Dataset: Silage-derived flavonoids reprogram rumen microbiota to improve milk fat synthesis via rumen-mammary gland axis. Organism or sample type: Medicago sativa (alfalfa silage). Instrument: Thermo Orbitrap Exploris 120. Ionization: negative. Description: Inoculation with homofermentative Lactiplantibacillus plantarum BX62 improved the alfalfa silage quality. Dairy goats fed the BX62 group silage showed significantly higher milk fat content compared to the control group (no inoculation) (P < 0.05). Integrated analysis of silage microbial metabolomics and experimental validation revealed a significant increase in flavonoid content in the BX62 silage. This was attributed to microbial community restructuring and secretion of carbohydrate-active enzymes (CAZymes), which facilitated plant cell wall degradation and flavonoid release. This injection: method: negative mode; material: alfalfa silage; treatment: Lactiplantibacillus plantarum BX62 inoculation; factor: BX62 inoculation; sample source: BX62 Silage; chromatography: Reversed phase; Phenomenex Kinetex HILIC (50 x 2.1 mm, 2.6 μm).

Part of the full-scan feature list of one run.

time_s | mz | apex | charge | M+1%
201 | 687.2476 | 2.2e6 | 1 | 38
201 | 448.2108 | 1.9e6 | - | -
201 | 637.1777 | 1.6e6 | - | -
201 | 220.0969 | 1.6e6 | - | -
201 | 623.2697 | 1.5e6 | - | -
201 | 579.1849 | 1.3e6 | - | -
201 | 387.1430 | 1.3e6 | - | -
201 | 563.1011 | 1.1e6 | - | -
201 | 519.1127 | 1.0e6 | - | -
202 | 406.2065 | 5.6e6 | 1 | 18
202 | 425.1104 | 2.7e6 | - | -
202 | 597.2816 | 2.5e6 | - | -
202 | 309.1330 | 1.7e6 | - | -
202 | 181.0134 | 1.6e6 | - | -
202 | 333.1908 | 1.4e6 | - | -
202 | 380.1909 | 1.4e6 | - | -
202 | 375.1656 | 1.3e6 | - | -
202 | 421.0758 | 1.3e6 | - | -
202 | 355.1744 | 9.9e5 | - | -
202 | 241.1071 | 8.4e6 | 1 | 12
202 | 445.1850 | 5.4e6 | 1 | 30
202 | 767.1437 | 4.3e6 | 1 | 36
202 | 320.0994 | 3.6e6 | 2 | 39
202 | 493.2349 | 3.1e6 | 2 | 68
202 | 638.3212 | 2.3e6 | 2 | 59
202 | 675.2845 | 2.2e6 | 2 | 71
202 | 381.1850 | 1.8e6 | - | -
202 | 553.1172 | 1.4e6 | 1 | 51
202 | 728.3322 | 1.3e6 | 2 | 69
202 | 464.0942 | 6.0e6 | 2 | 43
202 | 533.0921 | 5.2e6 | 1 | 29
202 | 596.2734 | 4.7e6 | 2 | 55
202 | 391.0655 | 2.5e6 | 2 | 33
202 | 489.1019 | 2.1e6 | - | -
202 | 171.0655 | 2.1e6 | - | -
202 | 219.1381 | 1.8e6 | - | -
202 | 325.1282 | 1.5e6 | - | -
202 | 153.0914 | 1.4e6 | - | -
202 | 810.3577 | 1.2e6 | 2 | 105
203 | 850.8889 | 5.0e6 | 2 | 89
203 | 581.2682 | 4.0e6 | 2 | 51
203 | 857.1748 | 3.6e6 | 1 | 44
203 | 570.2494 | 3.6e6 | 2 | 50
203 | 634.2306 | 2.5e6 | 1 | 51
203 | 723.3675 | 2.3e6 | 2 | 86
203 | 313.2007 | 2.2e6 | - | -
203 | 735.3486 | 1.5e6 | 3 | 102
203 | 1027.0307 | 1.5e6 | - | -
203 | 1023.3492 | 1.2e6 | 2 | 94
203 | 429.0882 | 1.1e6 | - | -
203 | 428.2046 | 1.1e6 | - | -
203 | 783.1372 | 1.0e6 | - | -
203 | 509.2480 | 6.1e6 | 2 | 58
203 | 569.2465 | 4.9e6 | 2 | 63
203 | 298.6230 | 4.5e6 | 2 | 32
203 | 145.0863 | 3.4e6 | - | -
203 | 935.3341 | 2.8e6 | 2 | 89
203 | 287.0548 | 2.6e6 | - | -
203 | 965.3433 | 2.5e6 | 2 | 94
203 | 675.3017 | 1.7e6 | 2 | 96
203 | 544.2503 | 1.5e6 | 2 | 49
203 | 324.1437 | 1.4e6 | - | -
203 | 510.1071 | 1.2e6 | - | -
203 | 1088.5191 | 1.2e6 | 2 | 160
203 | 373.0548 | 1.1e6 | - | -
203 | 331.1748 | 8.0e6 | 1 | 18
203 | 531.2065 | 7.8e6 | 1 | 28
203 | 1030.4947 | 7.4e6 | 2 | 104
203 | 255.0651 | 5.9e6 | 1 | 13
203 | 379.1875 | 4.8e6 | - | -
203 | 231.1227 | 2.9e6 | - | -
203 | 647.3085 | 2.8e6 | 2 | 67
203 | 256.1179 | 2.5e6 | - | -
203 | 777.8603 | 2.3e6 | 2 | 66
203 | 385.1282 | 2.3e6 | - | -
203 | 274.1728 | 2.2e6 | - | -
203 | 297.1693 | 1.8e6 | - | -
203 | 461.0495 | 1.7e6 | - | -
203 | 342.1331 | 1.6e6 | - | -
203 | 829.1712 | 1.3e6 | - | -
203 | 510.2506 | 1.2e6 | - | -
203 | 517.6170 | 1.1e6 | - | -
203 | 523.2456 | 1.1e6 | - | -
203 | 545.2573 | 1.1e6 | - | -
203 | 391.0833 | 9.6e5 | - | -
204 | 171.1018 | 5.7e6 | - | -
204 | 353.1013 | 3.6e6 | - | -
204 | 1111.5386 | 3.6e6 | 2 | 97
204 | 496.2184 | 2.3e6 | 1 | 45
204 | 423.1674 | 2.1e6 | - | -
204 | 653.3105 | 2.0e6 | 2 | 48
204 | 1015.4886 | 1.5e6 | 2 | 95
204 | 943.8503 | 1.4e6 | - | -
204 | 862.3056 | 1.1e6 | 2 | 100
204 | 942.4649 | 1.0e6 | - | -
204 | 287.0911 | 1.0e6 | - | -
204 | 1038.5104 | 4.1e6 | 2 | 114
204 | 1096.5337 | 2.8e6 | 2 | 146
204 | 648.2849 | 1.6e6 | 2 | 75
204 | 585.2165 | 1.6e6 | - | -
204 | 678.2870 | 1.5e6 | - | -
204 | 892.3150 | 1.4e6 | 2 | 96
204 | 957.9680 | 3.9e6 | 2 | 154
204 | 1119.5551 | 3.8e6 | 1 | 63
204 | 659.2696 | 2.7e6 | 1 | 43
204 | 604.2899 | 2.2e6 | 2 | 69
204 | 458.1412 | 1.9e6 | 2 | 54
204 | 286.1646 | 1.8e6 | - | -
204 | 1120.0567 | 1.7e6 | 2 | 137
204 | 594.1445 | 1.7e6 | - | -
204 | 343.1874 | 1.7e6 | - | -
204 | 1009.0004 | 1.6e6 | - | -
204 | 517.1161 | 1.5e6 | - | -
204 | 495.1136 | 1.5e6 | - | -
204 | 395.0062 | 1.5e6 | - | -
204 | 1059.5349 | 1.2e6 | - | -
204 | 403.1017 | 1.1e6 | - | -
204 | 928.3444 | 1.1e6 | - | -
204 | 644.2560 | 1.1e6 | - | -
204 | 1075.0396 | 1.1e6 | - | -
205 | 331.0921 | 5.8e6 | 1 | 19
205 | 199.0966 | 5.5e6 | - | -
205 | 1023.5051 | 5.3e6 | 2 | 120
205 | 685.3232 | 2.6e6 | 2 | 76
205 | 375.0703 | 2.3e6 | - | -
205 | 958.3557 | 1.7e6 | 2 | 107
205 | 656.8042 | 1.4e6 | - | -
205 | 605.2581 | 1.2e6 | - | -
205 | 1090.0459 | 5.0e6 | 2 | 136
205 | 213.1122 | 4.0e6 | - | -
205 | 1105.0498 | 3.8e6 | 1 | 32
205 | 386.1595 | 3.7e6 | - | -
205 | 612.2953 | 3.7e6 | 2 | 81
205 | 741.2006 | 2.8e6 | 1 | 41
205 | 562.2571 | 2.4e6 | 2 | 59
205 | 560.2775 | 2.3e6 | - | -
205 | 577.2622 | 2.0e6 | 2 | 60
205 | 330.1180 | 1.7e6 | - | -
205 | 619.2949 | 1.6e6 | - | -
205 | 71.0135 | 1.3e6 | - | -
205 | 580.2794 | 1.3e6 | - | -
205 | 943.3490 | 1.2e6 | 1 | 60
205 | 636.2583 | 1.1e6 | - | -
205 | 678.3335 | 7.1e6 | 2 | 88
205 | 401.1467 | 5.5e6 | 1 | 18
205 | 693.3387 | 3.8e6 | 2 | 87
205 | 583.1782 | 3.5e6 | 1 | 33
205 | 611.3413 | 2.9e6 | 1 | 39
205 | 647.1018 | 2.8e6 | 1 | 36
205 | 599.1735 | 2.7e6 | - | -
205 | 461.1805 | 2.7e6 | - | -
205 | 597.1801 | 2.4e6 | - | -
205 | 405.1752 | 2.1e6 | - | -
205 | 736.3128 | 1.8e6 | 2 | 100
205 | 389.1325 | 1.4e6 | - | -
205 | 743.2147 | 1.4e6 | - | -
205 | 541.2995 | 1.3e6 | - | -
205 | 521.1799 | 1.1e6 | - | -
205 | 462.2151 | 1.1e6 | - | -
205 | 671.3013 | 1.1e6 | - | -
205 | 573.1360 | 1.0e6 | - | -
205 | 554.2124 | 9.9e5 | - | -
206 | 313.0340 | 6.8e6 | 1 | 20
206 | 631.1065 | 6.2e6 | 1 | 37
206 | 300.0231 | 5.5e6 | - | -
206 | 415.1592 | 3.9e6 | 1 | 19
206 | 409.1142 | 2.5e6 | - | -
206 | 367.0470 | 2.4e6 | - | -
206 | 252.0865 | 2.4e6 | - | -
206 | 303.0987 | 2.1e6 | - | -
206 | 519.2052 | 1.8e6 | - | -
206 | 605.1391 | 1.7e6 | - | -
206 | 303.1798 | 1.6e6 | - | -
206 | 408.2215 | 1.4e6 | - | -
206 | 661.2833 | 1.4e6 | - | -
206 | 569.0901 | 1.4e6 | - | -
206 | 207.1017 | 1.4e6 | - | -
206 | 1032.5264 | 1.3e6 | - | -
206 | 406.2344 | 1.3e6 | - | -
206 | 377.0501 | 1.3e6 | - | -
206 | 325.1646 | 1.2e6 | - | -
206 | 567.3145 | 1.2e6 | - | -
206 | 566.1280 | 1.1e6 | - | -
206 | 612.2673 | 1.1e6 | - | -
206 | 234.1125 | 9.8e5 | - | -
206 | 456.2948 | 9.8e5 | - | -
206 | 613.3561 | 9.6e5 | - | -
206 | 387.1642 | 3.3e6 | - | -
206 | 285.1329 | 2.4e6 | - | -
206 | 289.2008 | 2.4e6 | - | -
206 | 629.0910 | 2.3e6 | 1 | 37
206 | 385.1487 | 2.1e6 | - | -
206 | 313.1281 | 1.4e6 | - | -
206 | 381.2029 | 1.1e6 | - | -
206 | 181.1225 | 1.1e6 | - | -
206 | 99.0083 | 9.6e5 | - | -
206 | 467.0602 | 9.6e5 | - | -
206 | 567.1737 | 2.3e6 | - | -
206 | 486.2437 | 2.2e6 | 2 | 72
206 | 850.3904 | 1.5e6 | - | -
206 | 633.0861 | 1.3e6 | - | -
206 | 552.1128 | 1.3e6 | - | -
206 | 913.4774 | 1.0e6 | - | -
207 | 617.0913 | 5.6e6 | 1 | 37
207 | 569.1639 | 5.3e6 | 1 | 33
207 | 317.1954 | 4.0e6 | - | -
207 | 974.4023 | 3.0e6 | 1 | 54
207 | 258.0914 | 2.9e6 | - | -
207 | 618.2349 | 1.8e6 | 1 | 58
207 | 1016.5150 | 1.7e6 | 2 | 144
207 | 667.2582 | 8.0e6 | 1 | 32
207 | 645.2529 | 5.8e6 | 1 | 40
207 | 183.1018 | 4.7e6 | - | -
207 | 647.2677 | 2.5e6 | - | -
207 | 306.1364 | 2.3e6 | - | -
207 | 543.2609 | 2.2e6 | 2 | 79
207 | 603.0758 | 2.1e6 | - | -
207 | 473.1647 | 2.1e6 | - | -
207 | 492.2269 | 1.8e6 | - | -
207 | 555.0752 | 1.8e6 | - | -
207 | 364.0294 | 1.7e6 | - | -
207 | 459.1490 | 1.7e6 | - | -
207 | 573.2722 | 1.3e6 | - | -
207 | 545.1644 | 1.2e6 | - | -
207 | 547.1795 | 1.1e6 | - | -
207 | 943.9889 | 1.1e6 | - | -
207 | 595.2660 | 1.0e6 | - | -
208 | 392.0731 | 6.2e6 | 2 | 41
208 | 371.1695 | 2.2e6 | - | -
208 | 405.2004 | 2.0e6 | 2 | 53
208 | 711.1903 | 1.8e6 | 1 | 50
208 | 441.2592 | 1.7e6 | - | -
208 | 502.1111 | 1.4e6 | 2 | 71
208 | 701.2064 | 1.4e6 | - | -
208 | 769.3630 | 1.3e6 | 1 | 61
208 | 870.3202 | 1.2e6 | 2 | 96
208 | 496.1100 | 1.1e6 | - | -
208 | 370.0600 | 1.1e6 | - | -
208 | 601.0965 | 7.9e6 | 1 | 41
208 | 203.1279 | 2.7e6 | - | -
208 | 713.1717 | 2.1e6 | 1 | 42
208 | 404.1921 | 2.0e6 | - | -
208 | 487.7049 | 1.8e6 | 2 | 64
208 | 599.0809 | 1.5e6 | - | -
208 | 531.1838 | 1.4e6 | - | -
208 | 661.2486 | 1.4e6 | - | -
208 | 478.1598 | 1.1e6 | - | -
208 | 605.2592 | 9.8e5 | - | -
208 | 553.1696 | 6.6e6 | 1 | 35
208 | 711.1537 | 4.6e6 | 1 | 34
208 | 555.1849 | 3.3e6 | - | -
208 | 655.2864 | 3.1e6 | 2 | 75
208 | 614.2644 | 2.5e6 | 2 | 76
208 | 706.3024 | 2.4e6 | 2 | 90
208 | 615.0760 | 2.3e6 | 1 | 32
208 | 419.1980 | 2.0e6 | 2 | 47
208 | 973.1858 | 1.4e6 | - | -
208 | 803.2361 | 1.2e6 | - | -
208 | 355.0730 | 1.2e6 | - | -
208 | 151.0605 | 1.1e6 | - | -
208 | 347.0392 | 1.1e6 | - | -
209 | 348.0342 | 4.8e6 | 1 | 21
209 | 585.0653 | 3.1e6 | 1 | 33
209 | 389.0497 | 2.5e6 | - | -
209 | 445.0215 | 2.4e6 | - | -
209 | 406.0704 | 2.3e6 | 2 | 37
209 | 375.0341 | 2.3e6 | - | -
209 | 376.0962 | 1.6e6 | - | -
209 | 286.0702 | 1.3e6 | - | -
209 | 1071.1998 | 1.1e6 | - | -
209 | 471.1879 | 1.0e6 | - | -
209 | 599.1958 | 7.5e6 | 1 | 30
209 | 811.1850 | 7.1e6 | 1 | 46
209 | 539.0811 | 7.1e6 | 1 | 34
209 | 569.0703 | 6.5e6 | 1 | 30
209 | 685.2113 | 5.5e6 | 1 | 37
209 | 529.1694 | 5.4e6 | 1 | 29
209 | 631.2722 | 4.8e6 | 1 | 44
209 | 412.2083 | 4.4e6 | 2 | 44
209 | 536.1182 | 3.5e6 | - | -
209 | 575.1282 | 3.4e6 | 1 | 42
209 | 522.1019 | 2.8e6 | - | -
209 | 589.2616 | 2.8e6 | 1 | 37
209 | 402.9740 | 2.5e6 | - | -
209 | 997.1996 | 2.3e6 | 1 | 46
209 | 451.0683 | 2.2e6 | - | -
209 | 443.1357 | 2.0e6 | - | -
209 | 113.0603 | 1.9e6 | - | -
209 | 133.0294 | 1.9e6 | - | -
209 | 561.1137 | 1.7e6 | - | -
209 | 550.2505 | 1.6e6 | - | -
209 | 523.0851 | 1.6e6 | - | -
209 | 1083.1997 | 1.5e6 | - | -
209 | 435.0914 | 1.2e6 | - | -
209 | 681.3820 | 1.2e6 | - | -
209 | 181.0497 | 1.0e6 | - | -
209 | 525.1380 | 8.1e6 | 1 | 31
209 | 694.3010 | 5.0e6 | 2 | 71
209 | 569.2647 | 3.2e6 | 2 | 81
209 | 177.0548 | 2.7e6 | - | -
209 | 253.1434 | 2.4e6 | - | -
209 | 587.2469 | 1.7e6 | - | -
209 | 799.2067 | 1.7e6 | - | -
209 | 449.0732 | 1.7e6 | - | -
209 | 197.0083 | 1.6e6 | - | -
209 | 1093.8826 | 1.6e6 | - | -
209 | 384.9641 | 1.4e6 | - | -
209 | 491.0961 | 1.3e6 | - | -
209 | 698.3052 | 1.2e6 | - | -
209 | 596.2935 | 1.1e6 | - | -
209 | 399.1294 | 1.1e6 | - | -
209 | 470.2320 | 1.1e6 | - | -
209 | 727.1639 | 1.0e6 | - | -
209 | 287.0904 | 1.0e6 | - | -
210 | 207.0653 | 8.2e6 | - | -
210 | 507.2429 | 7.8e6 | - | -
210 | 283.0235 | 7.4e6 | 1 | 13
210 | 485.2372 | 7.1e6 | 2 | 55
210 | 785.1551 | 6.4e6 | 1 | 42
210 | 1104.0624 | 5.4e6 | 2 | 119
210 | 447.2215 | 4.6e6 | - | -
210 | 321.0160 | 1.7e6 | - | -
210 | 510.2175 | 1.5e6 | - | -
210 | 654.3150 | 1.2e6 | - | -
210 | 485.1967 | 1.2e6 | - | -
210 | 461.2008 | 1.1e6 | - | -
210 | 1089.0560 | 1.0e6 | - | -
210 | 544.2490 | 4.6e6 | 2 | 49
210 | 483.1986 | 3.9e6 | - | -
210 | 1096.5357 | 2.4e6 | 2 | 116
210 | 629.7806 | 2.3e6 | - | -
210 | 857.2148 | 1.9e6 | - | -
210 | 943.3324 | 1.8e6 | 2 | 94
210 | 477.2211 | 1.2e6 | - | -
210 | 972.4851 | 1.2e6 | - | -
210 | 633.2868 | 1.1e6 | - | -
210 | 1089.5045 | 6.4e6 | 1 | 66
210 | 973.4963 | 4.3e6 | - | -
210 | 631.1068 | 4.2e6 | 1 | 44
210 | 950.3564 | 3.0e6 | 2 | 104
210 | 197.1174 | 2.9e6 | - | -
210 | 437.0495 | 2.4e6 | - | -
210 | 1023.4888 | 2.4e6 | 2 | 88
210 | 331.1743 | 2.3e6 | - | -
210 | 331.1166 | 2.3e6 | - | -
210 | 777.2934 | 1.4e6 | - | -
210 | 675.2978 | 1.3e6 | - | -
210 | 423.1675 | 1.2e6 | - | -
210 | 1090.0069 | 1.2e6 | - | -
210 | 496.2162 | 1.2e6 | - | -
210 | 596.1598 | 1.1e6 | - | -
210 | 877.8176 | 1.1e6 | - | -
211 | 347.0868 | 5.2e6 | 1 | 19
211 | 287.1847 | 4.1e6 | - | -
211 | 673.2830 | 3.3e6 | 1 | 46
211 | 205.0496 | 3.1e6 | - | -
211 | 478.7305 | 3.0e6 | - | -
211 | 562.2395 | 2.6e6 | 2 | 67
211 | 259.1175 | 2.6e6 | - | -
211 | 301.0699 | 2.6e6 | - | -
211 | 420.2060 | 2.5e6 | - | -
211 | 447.0007 | 2.4e6 | - | -
211 | 1127.2251 | 2.1e6 | 1 | 50
211 | 566.1285 | 1.9e6 | - | -
211 | 681.1181 | 1.6e6 | - | -
211 | 491.1175 | 1.2e6 | - | -
211 | 580.1431 | 1.2e6 | - | -
211 | 288.1261 | 1.1e6 | - | -
211 | 515.7490 | 9.9e5 | - | -
211 | 889.2882 | 3.5e6 | 1 | 55
211 | 1030.5231 | 2.6e6 | 2 | 117
211 | 414.2472 | 2.5e6 | - | -
211 | 971.4812 | 1.9e6 | - | -
211 | 377.1713 | 1.8e6 | - | -
211 | 796.2849 | 1.8e6 | 2 | 88
211 | 82.2673 | 1.4e6 | - | -
211 | 428.9894 | 1.3e6 | - | -
211 | 643.1070 | 1.2e6 | - | -
211 | 884.4556 | 1.1e6 | 2 | 91
212 | 855.2107 | 7.4e6 | 1 | 51
212 | 365.0414 | 7.3e6 | 1 | 18
212 | 1125.4852 | 6.2e6 | 1 | 55
212 | 451.1624 | 5.0e6 | 1 | 29
212 | 73.3499 | 4.7e6 | - | -
212 | 88.9876 | 4.6e6 | - | -
212 | 77.2359 | 3.3e6 | - | -
212 | 876.4495 | 3.0e6 | - | -
212 | 727.2765 | 2.6e6 | 2 | 73
212 | 419.0606 | 2.3e6 | - | -
212 | 373.1853 | 2.2e6 | - | -
212 | 441.1173 | 2.2e6 | - | -
212 | 1114.5229 | 2.0e6 | 2 | 163
212 | 989.2097 | 1.9e6 | 1 | 57
212 | 369.1536 | 1.9e6 | - | -
212 | 159.1018 | 1.7e6 | - | -
212 | 605.1388 | 1.5e6 | - | -
212 | 401.1810 | 1.5e6 | - | -
212 | 415.2317 | 1.3e6 | - | -
212 | 415.1911 | 1.3e6 | - | -
212 | 515.2989 | 1.2e6 | - | -
